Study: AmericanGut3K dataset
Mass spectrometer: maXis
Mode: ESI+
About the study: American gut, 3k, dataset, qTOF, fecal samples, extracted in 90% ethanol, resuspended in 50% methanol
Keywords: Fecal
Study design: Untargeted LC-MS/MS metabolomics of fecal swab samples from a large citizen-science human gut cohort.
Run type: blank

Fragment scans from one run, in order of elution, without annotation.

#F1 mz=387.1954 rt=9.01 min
80.9459 17
84.0913 12
86.0932 26
103.0765 17
109.9436 22
110.1025 22
125.0576 24
143.0553 21
385.2448 100
385.3474 16

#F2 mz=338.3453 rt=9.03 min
95.0854 9
97.1011 17
121.0993 7
142.1159 8
161.1311 8
175.1375 11
177.1660 9
181.1593 12
198.1830 6
198.2308 7
240.2416 11
254.2514 7
255.8621 6
268.2567 8
296.3066 5
303.3013 6
303.9050 7
303.9347 7
321.3117 12
338.3449 100

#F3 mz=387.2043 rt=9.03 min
80.9482 4
87.0428 6
127.0557 9
168.0762 7
219.2156 5
223.0710 9
226.1816 6
283.2592 5
311.1832 5
339.3504 28
341.1942 18
342.1943 13
367.3040 7
385.2605 36
387.1989 100

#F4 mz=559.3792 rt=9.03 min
82.0302 11
120.0058 12
124.0852 8
149.0202 7
157.1058 11
175.1368 14
190.9033 19
208.9068 6
215.1482 23
226.1092 5
233.1776 8
242.2814 10
267.1724 14
280.8294 8
290.8271 9
302.2187 9
310.2972 11
342.7756 8
348.2098 9
469.3178 6
515.3253 19
556.3724 15
556.4252 11
556.4645 12
557.3625 7
557.4244 7
559.3816 100

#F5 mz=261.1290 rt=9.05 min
231.0260 5
236.8742 5
261.1297 100

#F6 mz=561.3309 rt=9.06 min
124.0888 3
213.1591 3
281.3004 9
282.2793 95
283.2758 5
299.3042 12
309.3296 19
310.3110 100
311.3163 8
327.3336 11
559.3831 23
559.5216 7
561.3247 25

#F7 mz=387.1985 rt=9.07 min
82.9472 5
118.9719 5
136.1678 5
168.0773 5
225.0478 7
339.2552 4
339.3393 5
341.1976 16
343.7730 4
385.2593 8
385.2856 12
387.1997 100

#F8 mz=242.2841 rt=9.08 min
85.1024 10
149.0463 2
162.0710 3
199.2277 1
202.8825 1
204.8066 2
208.9709 3
223.2066 2
224.1088 3
226.2169 1
242.2856 100

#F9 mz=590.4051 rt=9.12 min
145.0957 4
156.0959 3
215.1466 8
244.1651 4
310.3143 14
327.3374 9
384.7430 4
425.3012 4
503.3201 3
587.0485 4
587.4927 7
587.5464 100
588.5520 51
588.8833 12
590.3985 15

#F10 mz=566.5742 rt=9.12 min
281.2968 19
282.2803 100
283.2839 18
299.3057 16
309.3262 10
310.3111 94
311.3145 19
312.3223 4
327.3398 11
566.5710 31

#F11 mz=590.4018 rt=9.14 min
125.9915 3
137.1039 3
187.1333 4
221.0721 4
233.1704 6
291.2195 4
310.3087 13
311.3085 6
371.2462 3
429.2801 6
531.2589 4
543.3496 4
587.4696 4
587.5497 100
587.6389 4
588.0595 4
588.3829 6
588.5480 55
588.8869 8
590.4078 16

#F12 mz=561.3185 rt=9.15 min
87.0455 3
281.2964 12
282.1740 4
282.2805 100
283.2811 5
299.3072 14
309.3279 19
310.3118 87
310.3555 6
311.3161 15
327.3387 16
426.4681 4
465.1230 5
515.3135 4
559.3836 39
559.5159 14

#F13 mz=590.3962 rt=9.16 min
87.0456 3
112.0755 6
127.0383 5
175.1325 4
184.1148 4
206.1451 4
255.1213 3
264.9716 4
271.2349 4
273.1896 4
284.3189 3
291.2172 4
302.2923 3
310.3124 11
327.3328 4
333.7710 3
357.0909 4
533.9929 3
543.3998 5
577.3683 4
587.4226 3
587.5447 100
588.3079 4
588.3601 4
588.5554 74
590.3973 13

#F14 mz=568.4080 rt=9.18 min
281.2979 17
282.2795 81
283.2827 27
299.3073 20
300.3119 4
309.3274 16
310.3119 100
311.3149 36
312.3163 6
327.3358 13
328.3437 6
565.5048 4
565.5676 78
566.5726 39

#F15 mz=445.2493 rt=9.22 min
99.1180 11
138.1021 22
168.8459 23
276.9889 16
315.0485 13
329.1889 20
399.2358 50
432.0957 15
443.2993 80
443.3413 100

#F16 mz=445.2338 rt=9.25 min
111.0422 10
161.0170 11
162.1116 9
175.1243 10
205.2006 13
305.1539 8
353.2265 10
359.0262 6
399.2008 11
400.2530 8
416.3891 7
431.0909 7
443.2596 7
443.3004 13
443.3366 100

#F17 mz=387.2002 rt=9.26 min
95.0829 5
143.0104 6
157.0581 9
182.8981 7
185.0668 7
225.0426 7
227.0148 5
339.3473 12
341.1957 15
385.2638 13
385.2933 11
387.1989 100

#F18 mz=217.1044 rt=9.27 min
95.0509 8
143.0154 11
198.1847 5
198.9020 12
200.0862 14
217.1054 100

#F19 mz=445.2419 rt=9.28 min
83.0842 5
117.0902 5
118.0872 4
253.0397 3
267.1947 3
320.2282 4
373.3041 4
396.9092 4
399.2391 8
400.2347 3
421.7330 5
427.0417 3
428.8151 4
438.8418 3
442.4774 4
443.3403 43
445.2406 100

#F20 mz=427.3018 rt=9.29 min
90.9743 6
166.1209 4
277.1585 4
307.1912 9
308.8542 6
408.3705 7
425.4012 7
427.3060 100

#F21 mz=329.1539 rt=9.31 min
90.9778 6
97.0690 10
133.0874 8
162.9030 13
197.0406 8
225.1102 7
253.1106 6
282.2768 17
283.1439 5
288.8279 7
290.8315 5
291.1869 10
306.0429 10
310.3061 7
312.3197 5
327.2252 9
327.2445 8
327.3786 6
329.1567 100

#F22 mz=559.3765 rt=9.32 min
117.0883 9
184.8888 5
190.9075 22
203.1192 8
225.1198 5
249.1270 8
250.0199 7
261.9973 7
267.0301 8
276.0420 7
282.2979 12
284.2970 5
399.1722 5
424.3957 5
432.1045 9
438.7921 6
515.3206 7
516.3215 14
536.5222 5
539.4114 5
545.2758 6
557.2897 6
557.3642 8
557.4267 7
559.3831 100

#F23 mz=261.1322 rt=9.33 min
117.9592 4
121.0658 6
147.0826 3
214.0907 7
261.1310 100

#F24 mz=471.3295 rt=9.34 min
89.0606 11
123.1170 7
139.0717 6
149.1400 10
164.8978 7
164.9832 8
199.1440 9
201.1284 6
213.0564 8
312.2936 6
333.2261 7
365.1101 6
370.7630 6
390.1732 8
424.7082 5
425.3369 8
455.3583 6
465.6739 7
468.5608 9
469.2245 8
471.3358 100

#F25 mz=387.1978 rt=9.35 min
168.0799 3
175.1033 6
175.1480 4
213.2025 3
222.1111 5
223.0517 6
227.0658 4
265.1541 4
272.0911 5
286.9787 4
292.2204 4
338.3428 3
340.3584 6
341.2025 12
342.1433 6
342.1906 6
342.7763 4
367.2781 5
371.2233 3
385.2160 5
385.2544 33
385.2983 16
387.1975 100

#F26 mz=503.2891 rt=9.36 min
131.0328 8
147.9144 7
154.1294 7
190.9053 5
365.2882 6
387.0666 3
399.2231 5
409.2648 4
415.2202 5
415.3385 6
457.2678 12
482.4662 5
500.4151 3
501.3006 5
501.3379 20
501.3830 4
503.2820 100

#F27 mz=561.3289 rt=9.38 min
87.0475 5
90.9761 6
95.0893 7
109.0654 4
117.0852 4
118.0911 5
165.0911 4
190.9007 12
215.0703 5
215.1010 3
222.9713 5
226.9490 6
233.0724 4
255.1141 3
268.2992 3
281.2883 9
282.2339 4
282.2796 50
283.2782 6
293.3627 5
299.3090 11
309.3295 8
310.3113 58
311.3152 3
327.3343 18
371.1670 4
386.0293 4
459.2969 4
515.3217 6
516.3256 6
536.8644 8
550.7160 3
558.4616 6
559.3793 100
559.4420 5
559.5196 20

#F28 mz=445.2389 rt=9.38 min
107.9688 7
140.0668 4
175.9967 5
181.9797 4
207.1774 5
244.0024 5
321.0402 4
341.9404 5
342.2003 4
399.0379 3
399.2371 25
443.1972 4
443.2307 3
443.3339 47
445.2420 100

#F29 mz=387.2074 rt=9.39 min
125.0855 15
137.0907 26
168.0564 13
180.0298 20
252.9225 13
296.0786 21
299.1582 19
304.9933 26
339.3430 13
341.0471 25
341.1997 17
342.1929 14
384.7658 17
385.2481 100
385.2944 28
385.3492 16

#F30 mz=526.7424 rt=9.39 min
87.0472 12
90.9767 8
144.9198 11
177.1149 8
188.9009 7
190.9016 100
191.9016 10
204.1821 10
208.9140 17
227.1258 8
247.1286 8
256.3018 8
277.1824 10
283.2540 9
423.2012 6
425.3323 7
443.2680 8
455.9370 6
471.2415 10
484.9860 7
509.4125 5
523.5298 6
523.5985 10
524.3311 23
524.7484 7
524.8273 6
525.2333 6
